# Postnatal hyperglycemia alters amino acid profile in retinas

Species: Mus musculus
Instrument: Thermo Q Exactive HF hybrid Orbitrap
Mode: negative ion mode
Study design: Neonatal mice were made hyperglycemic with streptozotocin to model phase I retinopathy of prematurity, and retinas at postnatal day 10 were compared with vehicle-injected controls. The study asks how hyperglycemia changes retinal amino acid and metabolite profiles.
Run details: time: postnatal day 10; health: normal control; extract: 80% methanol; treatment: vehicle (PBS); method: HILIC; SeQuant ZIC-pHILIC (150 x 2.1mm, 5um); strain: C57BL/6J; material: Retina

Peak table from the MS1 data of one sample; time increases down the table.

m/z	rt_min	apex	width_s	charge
128.5261	17.04	8.5e4	13	-
109.0395	17.04	6.6e4	10	-
114.9351	17.04	5.7e4	149	-
145.0508	17.04	4.4e4	7	-
135.0301	17.04	3.3e4	219	-
131.0351	17.04	2.8e4	10	-
148.0504	17.04	2.8e4	7	-
122.0347	17.04	2.7e4	8	-
91.0289	17.04	2.5e4	7	-
123.0551	17.04	2.1e4	8	-
133.0508	17.04	2.0e4	12	-
149.0458	17.04	1.9e4	31	-
121.0507	17.04	1.8e4	7	-
108.0191	17.04	1.8e4	8	-
90.0085	17.04	1.8e4	8	-
92.0242	17.06	4.3e4	131	-
358.0090	17.06	4.3e4	21	-
440.0208	17.08	6.1e4	24	-
209.0083	17.08	5.9e4	15	-
320.1632	17.10	8.0e4	7	-
319.9559	17.10	6.2e4	11	-
191.0655	17.10	3.6e4	9	-
379.9907	17.10	3.0e4	22	-
386.0078	17.12	8.5e4	26	-
93.0177	17.12	4.9e4	18	-
98.9656	17.12	2.3e4	43	-
382.9990	17.12	1.9e4	9	-
94.9917	17.14	5.7e4	56	-
190.9703	17.14	3.6e4	13	-
407.9896	17.14	2.3e4	16	-
91.0052	17.14	1.8e4	49	-
96.9762	17.21	6.9e4	13	-
145.0509	17.21	1.9e4	7	-
147.0287	17.24	3.9e4	103	-
195.9050	17.24	2.3e4	104	-
208.9338	17.24	2.2e4	106	-
235.9530	17.26	9.8e4	109	-
238.9097	17.30	1.8e4	54	-
216.9277	17.33	2.6e4	83	-
94.9963	17.33	2.6e4	15	-
